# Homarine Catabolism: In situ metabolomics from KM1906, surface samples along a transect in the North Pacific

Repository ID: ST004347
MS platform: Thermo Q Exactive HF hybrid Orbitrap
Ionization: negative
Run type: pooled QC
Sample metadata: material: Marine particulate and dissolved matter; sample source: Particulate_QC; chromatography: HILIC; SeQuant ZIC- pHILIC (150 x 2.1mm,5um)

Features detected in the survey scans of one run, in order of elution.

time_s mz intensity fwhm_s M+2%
660 237.124 1.9e5 8 -
660 268.902 1.9e5 9 -
660 205.071 1.7e5 17 -
660 203.056 1.4e5 21 -
660 72.992 1.2e5 20 -
660 418.000 1.2e5 5 -
660 273.000 1.2e5 4 -
660 388.918 1.1e5 4 -
660 201.040 7.2e4 21 -
660 61.017 6.2e4 6 -
661 115.039 2.6e5 79 -
661 175.060 2.5e5 21 -
661 173.828 1.2e5 6 -
661 176.825 7.4e4 12 -
661 135.894 6.6e4 9 -
661 208.985 6.5e4 4 -
661 293.176 6.2e4 9 -
661 76.958 5.5e4 7 -
662 297.973 2.5e5 7 -
662 366.886 1.1e5 7 -
662 262.102 1.1e5 11 -
662 381.110 1.1e5 7 -
662 375.950 1.0e5 5 -
662 249.970 8.3e4 54 -
662 290.906 7.1e4 8 -
662 270.898 7.0e4 9 -
663 91.058 2.4e5 9 -
663 180.925 7.0e4 9 -
663 135.035 5.7e4 9 -
663 229.002 5.3e4 7 -
664 107.035 3.3e5 7 -
664 90.970 1.5e5 16 -
664 414.068 1.3e5 5 -
664 113.023 9.5e4 57 -
664 212.236 9.4e4 6 -
664 92.024 9.2e4 11 -
664 68.013 8.8e4 6 -
665 95.975 3.5e5 13 -
665 88.039 3.0e5 11 -
665 346.871 1.4e5 9 -
